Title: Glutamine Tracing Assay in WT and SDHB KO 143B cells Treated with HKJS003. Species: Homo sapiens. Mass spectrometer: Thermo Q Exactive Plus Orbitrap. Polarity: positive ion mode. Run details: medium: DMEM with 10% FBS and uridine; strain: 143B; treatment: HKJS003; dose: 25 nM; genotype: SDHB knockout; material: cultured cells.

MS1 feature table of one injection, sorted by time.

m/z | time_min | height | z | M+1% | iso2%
106.053 | 5.72 | 7.6e4 | - | - | -
310.035 | 5.72 | 5.8e4 | - | - | -
97.065 | 5.72 | 4.9e4 | - | - | -
110.097 | 5.72 | 4.5e4 | - | - | -
291.070 | 5.75 | 4.4e5 | - | - | -
307.044 | 5.75 | 2.6e5 | - | - | -
134.109 | 5.75 | 1.6e5 | - | - | -
79.042 | 5.75 | 1.6e5 | - | - | -
293.064 | 5.75 | 1.3e5 | - | - | -
105.045 | 5.75 | 1.1e5 | - | - | -
174.125 | 5.75 | 1.0e5 | - | - | -
758.222 | 5.75 | 8.6e4 | - | - | -
219.080 | 5.75 | 8.1e4 | - | - | -
236.124 | 5.75 | 7.6e4 | - | - | -
309.038 | 5.75 | 6.7e4 | - | - | -
144.175 | 5.75 | 6.6e4 | - | - | -
192.138 | 5.75 | 6.2e4 | - | - | -
70.074 | 5.75 | 5.4e4 | - | - | -
200.165 | 5.75 | 4.6e4 | - | - | -
103.087 | 5.75 | 4.3e4 | - | - | -
150.051 | 5.77 | 2.1e5 | - | - | -
172.040 | 5.77 | 1.6e5 | - | - | -
156.042 | 5.77 | 9.5e4 | - | - | -
115.076 | 5.77 | 8.0e4 | - | - | -
171.153 | 5.77 | 6.8e4 | - | - | -
140.068 | 5.80 | 2.3e5 | - | - | -
126.067 | 5.80 | 1.3e5 | - | - | -
280.139 | 5.80 | 1.1e5 | - | - | -
105.050 | 5.80 | 8.9e4 | - | - | -
253.130 | 5.80 | 8.8e4 | - | - | -
400.244 | 5.80 | 8.6e4 | - | - | -
186.124 | 5.80 | 6.9e4 | - | - | -
143.073 | 5.80 | 6.2e4 | - | - | -
89.072 | 5.80 | 6.2e4 | - | - | -
254.007 | 5.80 | 4.7e4 | - | - | -
248.124 | 5.80 | 4.7e4 | - | - | -
145.084 | 5.80 | 4.5e4 | - | - | -
388.254 | 5.80 | 4.3e4 | - | - | -
87.027 | 5.82 | 3.9e5 | - | - | -
119.084 | 5.82 | 3.3e5 | - | - | -
184.073 | 5.82 | 6.0e4 | - | - | -
172.097 | 5.82 | 5.8e4 | - | - | -
312.111 | 5.82 | 4.8e4 | - | - | -
127.123 | 5.82 | 4.5e4 | - | - | -
159.092 | 5.84 | 4.2e5 | - | - | -
81.045 | 5.84 | 2.7e5 | - | - | -
146.980 | 5.84 | 1.8e5 | - | - | -
156.077 | 5.84 | 1.7e5 | - | - | -
134.031 | 5.84 | 1.3e5 | - | - | -
170.060 | 5.84 | 1.1e5 | - | - | -
250.064 | 5.84 | 9.4e4 | - | - | -
258.109 | 5.84 | 9.0e4 | - | - | -
377.011 | 5.84 | 8.9e4 | - | - | -
105.037 | 5.84 | 8.6e4 | - | - | -
105.001 | 5.84 | 7.3e4 | - | - | -
344.228 | 5.84 | 5.9e4 | - | - | -
228.036 | 5.84 | 5.4e4 | - | - | -
115.021 | 5.84 | 4.9e4 | - | - | -
175.108 | 5.84 | 3.6e4 | - | - | -
189.087 | 5.87 | 2.9e5 | - | - | -
132.081 | 5.87 | 2.5e5 | - | - | -
118.095 | 5.87 | 1.6e5 | - | - | -
206.095 | 5.87 | 8.1e4 | - | - | -
150.071 | 5.87 | 7.5e4 | - | - | -
365.055 | 5.87 | 5.6e4 | - | - | -
220.133 | 5.87 | 4.4e4 | - | - | -
144.081 | 5.89 | 2.9e5 | - | - | -
243.053 | 5.89 | 2.1e5 | - | - | -
118.078 | 5.89 | 2.1e5 | - | - | -
118.096 | 5.89 | 1.3e5 | - | - | -
118.104 | 5.89 | 1.0e5 | - | - | -
84.045 | 5.89 | 9.5e4 | - | - | -
195.095 | 5.89 | 8.9e4 | - | - | -
129.066 | 5.89 | 8.9e4 | - | - | -
130.065 | 5.89 | 8.9e4 | - | - | -
205.087 | 5.89 | 7.6e4 | - | - | -
136.087 | 5.89 | 7.3e4 | - | - | -
333.300 | 5.89 | 6.6e4 | - | - | -
475.133 | 5.89 | 5.8e4 | - | - | -
685.204 | 5.89 | 4.7e4 | - | - | -
154.123 | 5.89 | 3.9e4 | - | - | -
248.149 | 5.91 | 4.1e5 | 1 | 13 | 10
130.050 | 5.91 | 2.2e5 | - | - | -
234.054 | 5.91 | 1.5e5 | - | - | -
170.060 | 5.91 | 1.3e5 | - | - | -
172.061 | 5.91 | 7.3e4 | - | - | -
128.082 | 5.91 | 5.6e4 | - | - | -
176.038 | 5.91 | 5.0e4 | - | - | -
240.124 | 5.91 | 4.5e4 | - | - | -
312.363 | 5.91 | 4.5e4 | - | - | -
144.175 | 5.91 | 4.3e4 | - | - | -
171.076 | 5.91 | 3.6e4 | - | - | -
398.174 | 5.91 | 3.5e4 | - | - | -
178.074 | 5.94 | 3.5e5 | - | - | -
211.069 | 5.94 | 1.7e5 | - | - | -
253.119 | 5.94 | 9.5e4 | - | - | -
265.035 | 5.94 | 7.1e4 | - | - | -
420.094 | 5.94 | 7.1e4 | - | - | -
240.062 | 5.94 | 6.6e4 | - | - | -
220.087 | 5.94 | 6.4e4 | - | - | -
275.102 | 5.94 | 6.2e4 | - | - | -
405.200 | 5.94 | 5.0e4 | - | - | -
337.144 | 5.94 | 4.7e4 | - | - | -
198.113 | 5.94 | 4.6e4 | - | - | -
227.164 | 5.94 | 4.3e4 | - | - | -
119.085 | 5.94 | 4.1e4 | - | - | -
130.123 | 5.94 | 3.9e4 | - | - | -
167.082 | 5.94 | 3.7e4 | - | - | -
93.045 | 5.94 | 3.7e4 | - | - | -
186.149 | 5.96 | 7.2e4 | - | - | -
234.015 | 5.96 | 6.3e4 | - | - | -
174.124 | 5.96 | 5.3e4 | - | - | -
186.004 | 5.96 | 3.5e4 | - | - | -
152.107 | 5.96 | 3.4e4 | - | - | -
418.097 | 5.96 | 3.3e4 | - | - | -
115.095 | 5.96 | 2.9e4 | - | - | -
227.064 | 5.99 | 8.3e4 | - | - | -
106.087 | 5.99 | 4.8e4 | - | - | -
194.031 | 5.99 | 4.6e4 | - | - | -
403.112 | 5.99 | 4.6e4 | - | - | -
209.154 | 5.99 | 4.5e4 | - | - | -
123.081 | 5.99 | 3.2e4 | - | - | -
100.051 | 6.01 | 6.0e4 | - | - | -
207.998 | 6.01 | 5.2e4 | - | - | -
148.061 | 6.01 | 3.2e4 | - | - | -
127.073 | 6.01 | 3.1e4 | - | - | -
95.061 | 6.04 | 4.0e5 | - | - | -
192.025 | 6.04 | 3.4e5 | - | - | -
160.108 | 6.04 | 6.4e4 | - | - | -
222.112 | 6.04 | 4.4e4 | - | - | -
87.056 | 6.04 | 3.5e4 | - | - | -
177.139 | 6.04 | 3.0e4 | - | - | -
271.133 | 6.06 | 7.3e4 | - | - | -
74.095 | 6.06 | 6.7e4 | - | - | -
286.661 | 6.06 | 5.6e4 | - | - | -
205.082 | 6.06 | 4.6e4 | - | - | -
222.098 | 6.06 | 3.9e4 | - | - | -
182.118 | 6.06 | 3.0e4 | - | - | -
81.071 | 6.06 | 2.7e4 | - | - | -
150.128 | 6.06 | 2.7e4 | - | - | -
206.191 | 6.06 | 2.0e4 | - | - | -
138.055 | 6.08 | 2.4e5 | - | - | -
121.040 | 6.08 | 1.3e5 | - | - | -
184.072 | 6.08 | 4.1e4 | - | - | -
199.133 | 6.08 | 2.9e4 | - | - | -
308.092 | 6.08 | 2.8e4 | - | - | -
196.134 | 6.08 | 2.3e4 | - | - | -
377.229 | 6.11 | 3.2e4 | - | - | -
293.115 | 6.11 | 3.2e4 | - | - | -
215.077 | 6.11 | 2.5e4 | - | - | -
571.462 | 6.11 | 2.3e4 | - | - | -
113.048 | 6.13 | 2.0e5 | - | - | -
267.072 | 6.13 | 9.5e4 | - | - | -
105.045 | 6.13 | 8.7e4 | - | - | -
322.188 | 6.13 | 7.7e4 | - | - | -
133.064 | 6.13 | 2.8e4 | - | - | -
487.179 | 6.13 | 2.8e4 | - | - | -
244.093 | 6.16 | 4.1e5 | - | - | -
178.087 | 6.16 | 1.7e5 | - | - | -
245.090 | 6.16 | 7.5e4 | - | - | -
237.087 | 6.16 | 5.8e4 | - | - | -
252.025 | 6.16 | 2.5e4 | - | - | -
634.453 | 6.16 | 2.3e4 | - | - | -
282.049 | 6.18 | 1.3e5 | - | - | -
157.061 | 6.18 | 1.1e5 | - | - | -
158.986 | 6.18 | 1.0e5 | - | - | -
228.098 | 6.18 | 8.8e4 | - | - | -
205.119 | 6.18 | 4.9e4 | - | - | -
288.057 | 6.18 | 4.6e4 | - | - | -
296.052 | 6.18 | 3.8e4 | - | - | -
140.959 | 6.18 | 3.6e4 | - | - | -
708.512 | 6.18 | 3.5e4 | - | - | -
83.061 | 6.20 | 4.4e5 | - | - | -
114.092 | 6.20 | 3.7e5 | - | - | -
156.991 | 6.20 | 2.6e5 | - | - | -
170.118 | 6.20 | 1.9e5 | - | - | -
170.081 | 6.20 | 1.5e5 | - | - | -
199.015 | 6.20 | 1.2e5 | - | - | -
124.041 | 6.20 | 6.9e4 | - | - | -
122.007 | 6.20 | 5.2e4 | - | - | -
140.107 | 6.20 | 4.8e4 | - | - | -
169.097 | 6.20 | 4.2e4 | - | - | -
468.390 | 6.20 | 3.5e4 | - | - | -
250.892 | 6.20 | 3.5e4 | - | - | -
168.066 | 6.20 | 3.5e4 | - | - | -
97.992 | 6.20 | 3.0e4 | - | - | -
126.078 | 6.20 | 2.6e4 | - | - | -
269.248 | 6.20 | 2.5e4 | - | - | -
115.123 | 6.23 | 4.0e5 | - | - | -
78.956 | 6.23 | 6.0e4 | - | - | -
150.078 | 6.23 | 5.7e4 | - | - | -
234.918 | 6.23 | 4.9e4 | - | - | -
174.113 | 6.23 | 4.6e4 | - | - | -
198.017 | 6.23 | 4.2e4 | - | - | -
151.035 | 6.23 | 3.9e4 | - | - | -
206.154 | 6.23 | 3.0e4 | - | - | -
417.377 | 6.23 | 2.7e4 | - | - | -
294.182 | 6.23 | 2.6e4 | - | - | -
212.129 | 6.23 | 2.5e4 | - | - | -
314.269 | 6.23 | 2.2e4 | - | - | -
